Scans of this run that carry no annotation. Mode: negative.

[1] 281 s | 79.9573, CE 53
#ProductMz;Relative intensity
54.326;42
55.208;39
63.918;49
79.958;1000

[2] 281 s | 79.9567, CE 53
#ProductMz;Relative intensity
54.355;33
62.662;34
66.814;37
79.958;1000

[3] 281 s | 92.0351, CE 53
#ProductMz;Relative intensity
56.375;397
58.312;371
67.793;418
87.965;454
92.035;1000

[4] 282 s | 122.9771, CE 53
#ProductMz;Relative intensity
79.958;1000
91.976;237
94.982;185
112.004;75
122.977;218

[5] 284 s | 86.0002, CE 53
#ProductMz;Relative intensity
50.940;189
63.036;254
70.898;240
83.109;224
86.000;1000

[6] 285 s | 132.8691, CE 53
#ProductMz;Relative intensity
57.939;165
60.030;161
64.034;141
75.075;150
91.976;224
108.016;191
122.888;217
132.869;1000

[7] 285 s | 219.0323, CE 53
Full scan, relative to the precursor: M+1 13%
#ProductMz;Relative intensity
54.925;251
91.974;846
101.006;1000
131.017;841
219.032;771

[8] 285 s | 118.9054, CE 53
#ProductMz;Relative intensity
53.079;81
72.993;1000
75.009;632
89.877;130

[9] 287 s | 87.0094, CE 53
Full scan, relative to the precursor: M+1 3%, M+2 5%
#ProductMz;Relative intensity
51.558;157
59.125;174
87.009;1000

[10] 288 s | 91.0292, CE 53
#ProductMz;Relative intensity
71.413;263
71.567;293
73.473;321
84.771;295
85.134;305
88.033;287
91.029;1000

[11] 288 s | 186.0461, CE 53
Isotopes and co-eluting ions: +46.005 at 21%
#ProductMz;Relative intensity
53.616;132
115.022;1000
117.306;183
136.810;147
160.824;158

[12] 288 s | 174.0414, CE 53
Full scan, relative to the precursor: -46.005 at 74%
#ProductMz;Relative intensity
58.030;393
88.041;1000
113.963;273
174.041;351

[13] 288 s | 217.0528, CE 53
#ProductMz;Relative intensity
93.036;1000
115.022;563
128.880;145
137.026;426
147.117;178
177.887;172
217.054;313

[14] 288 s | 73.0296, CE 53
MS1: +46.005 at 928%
#ProductMz;Relative intensity
61.418;479
70.655;469
73.030;1000

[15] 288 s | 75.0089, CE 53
#ProductMz;Relative intensity
51.136;333
53.978;298
54.569;285
54.881;331
75.009;1000

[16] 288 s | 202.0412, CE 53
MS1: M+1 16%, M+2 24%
#ProductMz;Relative intensity
72.925;179
77.075;172
91.977;207
114.026;1000
202.041;348

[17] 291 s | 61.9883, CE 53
#ProductMz;Relative intensity
61.988;1000

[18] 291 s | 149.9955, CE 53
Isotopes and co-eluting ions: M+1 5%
#ProductMz;Relative intensity
50.724;460
51.115;506
99.382;567
108.675;529
120.331;623
149.996;1000

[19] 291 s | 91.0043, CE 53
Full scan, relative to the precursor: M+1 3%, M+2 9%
#ProductMz;Relative intensity
53.734;738
72.976;1000

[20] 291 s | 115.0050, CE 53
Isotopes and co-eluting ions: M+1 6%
#ProductMz;Relative intensity
60.659;558
67.563;587
71.870;660
91.973;1000
91.978;638

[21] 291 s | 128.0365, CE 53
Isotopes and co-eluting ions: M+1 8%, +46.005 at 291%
#ProductMz;Relative intensity
52.626;234
54.515;294
56.695;246
65.381;318
70.435;278
72.630;359
78.517;319
93.863;381
128.037;1000

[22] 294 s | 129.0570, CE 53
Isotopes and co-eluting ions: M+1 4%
#ProductMz;Relative intensity
51.008;616
91.973;959
94.960;882
127.052;1000

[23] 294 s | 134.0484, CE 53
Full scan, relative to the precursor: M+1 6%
#ProductMz;Relative intensity
55.892;80
91.973;110
92.026;131
107.038;340
134.048;1000

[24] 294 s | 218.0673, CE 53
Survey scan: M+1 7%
#ProductMz;Relative intensity
86.054;695
89.025;1000
128.037;901
182.036;683
183.942;788

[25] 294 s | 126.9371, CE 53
#ProductMz;Relative intensity
54.581;699
67.395;1000
68.216;730
77.358;867
98.202;900

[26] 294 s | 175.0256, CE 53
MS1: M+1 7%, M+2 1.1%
#ProductMz;Relative intensity
50.898;990
56.871;705
69.862;827
78.625;1000
87.009;984
97.558;920
120.622;899
131.081;901

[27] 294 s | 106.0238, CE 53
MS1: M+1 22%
#ProductMz;Relative intensity
59.934;305
76.012;337
106.024;1000

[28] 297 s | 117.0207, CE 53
#ProductMz;Relative intensity
59.014;225
71.050;416
73.030;796
99.927;1000

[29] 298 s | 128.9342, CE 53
#ProductMz;Relative intensity
50.002;794
55.424;1000
66.316;977
78.072;974
85.029;962

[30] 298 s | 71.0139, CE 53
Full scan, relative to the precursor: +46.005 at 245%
#ProductMz;Relative intensity
71.014;1000

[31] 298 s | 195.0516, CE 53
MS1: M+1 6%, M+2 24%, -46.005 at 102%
#ProductMz;Relative intensity
52.106;653
57.494;773
92.921;765
93.461;805
132.430;1000
138.159;882
165.274;865
173.685;764

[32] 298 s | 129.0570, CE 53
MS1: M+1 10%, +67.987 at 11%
#ProductMz;Relative intensity
58.030;1000
60.437;400
71.815;375
75.164;367
76.072;373
79.743;332
88.041;387

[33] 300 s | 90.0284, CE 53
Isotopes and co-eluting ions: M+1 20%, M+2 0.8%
#ProductMz;Relative intensity
53.828;43
63.944;42
72.018;52
90.028;1000

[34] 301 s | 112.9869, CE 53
#ProductMz;Relative intensity
51.640;217
53.929;224
54.162;230
60.484;244
62.977;224
64.297;244
68.996;1000
75.655;243
108.439;303

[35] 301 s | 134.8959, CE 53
#ProductMz;Relative intensity
53.254;162
65.762;167
78.544;170
79.648;165
99.927;584
134.896;1000

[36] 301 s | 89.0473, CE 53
#ProductMz;Relative intensity
71.014;1000
87.009;590

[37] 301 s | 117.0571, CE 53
#ProductMz;Relative intensity
51.921;209
73.030;466
99.927;1000
117.058;316

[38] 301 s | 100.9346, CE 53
#ProductMz;Relative intensity
52.326;667
52.651;671
54.539;762
59.745;792
63.523;852
86.163;1000
93.182;808
100.934;875

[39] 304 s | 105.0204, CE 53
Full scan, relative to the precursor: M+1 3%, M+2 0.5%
#ProductMz;Relative intensity
59.014;165
72.993;404
75.009;278
105.021;1000

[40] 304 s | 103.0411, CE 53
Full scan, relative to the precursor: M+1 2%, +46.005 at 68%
#ProductMz;Relative intensity
57.034;686
59.014;519
91.974;616
103.041;1000

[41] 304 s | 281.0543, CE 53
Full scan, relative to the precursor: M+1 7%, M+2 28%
#ProductMz;Relative intensity
53.801;657
65.011;761
82.394;821
184.427;1000
242.740;805

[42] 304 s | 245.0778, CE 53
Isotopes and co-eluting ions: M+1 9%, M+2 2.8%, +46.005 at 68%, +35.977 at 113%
#ProductMz;Relative intensity
58.030;1000
59.014;325
81.995;385
84.010;479
91.976;454
113.037;335
155.047;499
203.105;460
245.078;790

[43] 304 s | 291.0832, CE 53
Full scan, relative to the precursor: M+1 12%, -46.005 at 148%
#ProductMz;Relative intensity
63.157;632
65.335;461
66.152;438
84.220;547
91.975;1000
132.313;642
150.812;538
217.846;600

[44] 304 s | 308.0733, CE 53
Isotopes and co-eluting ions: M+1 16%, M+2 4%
#ProductMz;Relative intensity
61.988;725
65.476;700
65.499;968
106.690;816
108.714;1000
135.166;831
168.534;789
255.475;982

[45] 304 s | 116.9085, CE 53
#ProductMz;Relative intensity
55.596;239
73.030;1000
78.755;292
99.316;318
99.927;809
104.293;301
107.367;283
112.581;274

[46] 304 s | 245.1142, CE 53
#ProductMz;Relative intensity
55.972;295
58.030;821
84.010;609
91.974;360
155.047;444
245.115;1000

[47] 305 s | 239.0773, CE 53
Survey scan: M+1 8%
#ProductMz;Relative intensity
56.771;711
78.822;706
79.468;708
81.018;720
86.005;756
102.435;850
104.314;754
140.362;818
141.216;929
156.395;804
184.449;929
234.938;1000

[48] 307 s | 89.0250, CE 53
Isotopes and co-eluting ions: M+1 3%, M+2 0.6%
#ProductMz;Relative intensity
71.014;27
87.009;22
89.025;1000

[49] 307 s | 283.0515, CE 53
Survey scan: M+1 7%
#ProductMz;Relative intensity
76.099;737
118.082;687
147.097;834
198.982;1000

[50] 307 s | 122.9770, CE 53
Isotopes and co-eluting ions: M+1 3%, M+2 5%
#ProductMz;Relative intensity
52.432;54
53.195;48
57.139;57
74.817;67
79.958;1000
82.761;62
84.652;74
90.777;63
94.982;140
116.707;75
122.977;278

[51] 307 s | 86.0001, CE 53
#ProductMz;Relative intensity
54.756;240
63.617;248
82.947;278
86.000;1000

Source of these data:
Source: Rattus norvegicus
MS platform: Thermo Q Exactive Orbitrap
Preparation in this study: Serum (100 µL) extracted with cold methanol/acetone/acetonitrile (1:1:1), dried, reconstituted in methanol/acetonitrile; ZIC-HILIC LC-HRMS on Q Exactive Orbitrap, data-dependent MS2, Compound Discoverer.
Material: serum
Treatment: fluoxetine
Health: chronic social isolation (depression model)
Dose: 15 mg/kg/day
Time: 3 weeks treatment
Dataset: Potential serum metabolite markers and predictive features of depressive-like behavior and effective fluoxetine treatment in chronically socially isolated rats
